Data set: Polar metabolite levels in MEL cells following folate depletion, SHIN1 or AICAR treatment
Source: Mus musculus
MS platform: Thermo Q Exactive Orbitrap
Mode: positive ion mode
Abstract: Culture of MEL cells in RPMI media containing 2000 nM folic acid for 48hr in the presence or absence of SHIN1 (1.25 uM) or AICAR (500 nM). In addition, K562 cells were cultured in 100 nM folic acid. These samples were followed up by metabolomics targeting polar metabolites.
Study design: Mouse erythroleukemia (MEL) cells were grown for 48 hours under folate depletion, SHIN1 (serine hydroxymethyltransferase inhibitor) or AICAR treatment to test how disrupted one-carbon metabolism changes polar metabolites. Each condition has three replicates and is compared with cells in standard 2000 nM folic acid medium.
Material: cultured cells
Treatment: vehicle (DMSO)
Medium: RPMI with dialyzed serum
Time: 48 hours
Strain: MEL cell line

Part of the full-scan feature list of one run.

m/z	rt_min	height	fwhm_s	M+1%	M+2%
169.061	8.55	2.5e5	25	-	-
260.088	8.55	2.5e5	23	-	-
407.094	8.57	1.5e6	10	17	-
261.072	8.57	6.0e5	14	-	-
325.052	8.57	5.2e5	11	-	-
330.130	8.57	3.8e5	14	-	-
348.140	8.57	2.7e5	18	-	-
291.052	8.59	2.1e6	7	12	-
338.342	8.59	1.9e6	26	26	-
204.051	8.59	1.6e6	9	-	-
160.024	8.59	1.5e6	23	-	-
334.077	8.59	1.5e6	25	16	-
338.051	8.59	1.2e6	6	-	-
178.035	8.59	1.2e6	39	-	-
191.067	8.59	1.2e6	25	-	-
129.018	8.59	1.1e6	9	-	-
201.051	8.59	1.1e6	11	-	-
162.040	8.59	1.0e6	34	-	-
210.061	8.59	9.9e5	9	-	-
175.024	8.59	9.9e5	9	-	-
340.048	8.59	9.9e5	7	-	-
229.082	8.59	9.7e5	18	-	-
220.082	8.59	8.8e5	27	-	-
143.082	8.59	8.8e5	14	-	-
250.092	8.59	7.6e5	30	-	-
180.051	8.59	7.5e5	11	-	-
209.077	8.59	7.3e5	14	-	-
363.121	8.59	7.1e5	8	16	-
258.045	8.59	7.0e5	8	-	-
245.066	8.59	6.9e5	27	-	-
153.066	8.59	6.8e5	16	-	-
194.085	8.59	6.7e5	87	-	-
136.062	8.59	6.4e5	27	-	-
336.054	8.59	6.4e5	8	-	-
176.056	8.59	6.3e5	14	-	-
225.072	8.59	6.2e5	23	-	-
444.057	8.59	6.0e5	6	-	-
290.056	8.59	5.8e5	6	-	-
346.125	8.59	5.8e5	12	6	-
199.072	8.59	5.8e5	39	-	-
319.114	8.59	5.7e5	18	6	-
446.055	8.59	5.3e5	7	-	-
372.141	8.59	5.2e5	16	-	-
322.107	8.59	5.0e5	7	35	-
128.034	8.59	5.0e5	43	-	-
164.056	8.59	4.8e5	18	-	-
188.056	8.59	4.7e5	16	-	-
284.077	8.59	4.5e5	16	-	-
225.091	8.59	4.2e5	7	-	-
206.066	8.59	4.1e5	25	-	-
158.045	8.59	4.1e5	32	-	-
157.013	8.59	3.9e5	20	-	-
342.044	8.59	3.7e5	7	-	-
448.051	8.59	3.7e5	7	-	-
230.066	8.59	3.6e5	46	-	-
355.075	8.59	3.6e5	9	-	-
306.082	8.59	3.5e5	19	-	-
117.018	8.59	3.3e5	23	-	-
285.047	8.59	3.3e5	7	-	-
391.054	8.59	3.3e5	5	-	-
228.090	8.59	3.3e5	18	-	-
170.045	8.59	3.2e5	18	-	-
286.104	8.59	3.2e5	18	-	-
308.062	8.59	3.1e5	8	-	-
264.072	8.59	3.1e5	24	-	-
246.061	8.59	3.0e5	16	-	-
262.092	8.59	3.0e5	19	-	-
329.008	8.59	3.0e5	7	-	-
307.114	8.59	3.0e5	18	-	-
140.034	8.59	2.9e5	14	-	-
216.087	8.59	2.9e5	18	-	-
119.082	8.59	2.8e5	20	-	-
182.045	8.59	2.8e5	23	-	-
167.082	8.59	2.8e5	46	-	-
318.082	8.59	2.7e5	13	-	-
183.041	8.59	2.7e5	11	-	-
290.087	8.59	2.6e5	28	-	-
305.036	8.59	2.6e5	10	-	-
210.097	8.59	2.6e5	16	-	-
231.061	8.59	2.6e5	27	-	-
372.056	8.59	2.5e5	9	-	-
289.103	8.59	2.5e5	25	-	-
152.072	8.59	2.5e5	30	-	-
362.125	8.59	2.4e5	7	-	-
312.092	8.59	2.3e5	9	-	-
374.070	8.61	1.4e6	26	17	-
313.034	8.61	1.1e6	7	6	-
342.080	8.61	7.6e5	11	-	-
294.082	8.61	5.8e5	23	-	-
307.083	8.61	4.2e5	5	-	-
263.000	8.61	3.5e5	9	-	-
354.084	8.61	3.1e5	10	-	-
274.056	8.61	2.8e5	19	-	-
342.120	8.61	2.8e5	6	-	-
312.038	8.61	2.6e5	8	-	-
159.040	8.63	1.9e6	11	-	-
184.108	8.63	1.6e6	18	-	-
190.035	8.63	1.6e6	11	-	-
232.043	8.63	1.6e6	11	-	-
194.103	8.63	1.5e6	30	-	-
